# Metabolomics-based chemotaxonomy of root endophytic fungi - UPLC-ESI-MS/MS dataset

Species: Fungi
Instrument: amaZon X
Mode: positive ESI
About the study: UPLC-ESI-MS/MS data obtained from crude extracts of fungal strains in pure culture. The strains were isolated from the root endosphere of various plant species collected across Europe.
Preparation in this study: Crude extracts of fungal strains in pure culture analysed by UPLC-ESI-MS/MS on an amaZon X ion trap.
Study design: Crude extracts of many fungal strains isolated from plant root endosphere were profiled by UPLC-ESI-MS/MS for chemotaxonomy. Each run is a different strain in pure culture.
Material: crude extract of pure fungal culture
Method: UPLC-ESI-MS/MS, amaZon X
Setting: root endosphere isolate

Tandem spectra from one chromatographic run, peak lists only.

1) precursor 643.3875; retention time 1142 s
m/z 494.335;80 542.585;89 557.772;43 568.522;60 574.977;51 584.555;77 590.210;60 596.024;39 599.077;83 599.301;38 603.053;44 606.991;75 610.054;84 618.709;55 620.586;47 622.746;50 623.993;44 625.311;100 628.366;46 630.178;47 638.471;40 640.210;52

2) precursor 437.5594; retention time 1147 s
m/z 191.068;35 211.102;54 215.200;28 223.135;24 235.096;22 265.216;61 281.055;38 283.168;27 299.116;52 309.177;52 311.197;29 313.133;100 339.119;35 341.145;54 364.080;32 381.217;50 401.250;100 402.299;28 418.389;22 419.317;51 420.292;34 421.179;30

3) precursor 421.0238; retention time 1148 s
m/z 166.986;21 237.094;30 249.104;18 267.161;47 269.131;27 277.135;61 283.127;24 293.120;42 295.216;55 297.175;34 307.202;43 309.184;50 322.149;30 324.299;24 333.223;26 365.365;20 375.302;21 377.107;23 401.322;26 402.446;19 403.364;100 404.250;24

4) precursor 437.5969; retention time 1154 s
m/z 159.022;21 185.084;22 212.130;30 223.022;21 225.103;21 257.179;21 293.273;19 299.042;46 307.135;43 309.230;30 311.227;49 313.129;29 339.198;26 347.414;22 367.145;44 381.297;76 393.209;29 401.210;36 418.397;23 419.212;100 420.251;49 421.200;38

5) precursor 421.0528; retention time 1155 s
m/z 148.922;22 172.053;17 183.166;27 191.147;20 249.095;31 267.144;33 275.090;18 281.139;40 293.129;100 295.181;41 297.176;26 298.199;19 307.251;45 321.273;30 331.397;32 351.156;37 365.242;26 377.389;22 401.325;84 402.275;24 403.305;75 404.215;27

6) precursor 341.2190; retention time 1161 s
m/z 107.147;26 111.026;100 121.084;81 123.056;19 150.053;20 164.210;20 165.106;49 169.991;19 214.084;62 243.119;38 243.238;27 247.150;44 264.241;18 284.147;68 285.146;10 286.303;67 296.270;12 296.712;15 322.178;77 323.238;18 325.272;29 325.866;56
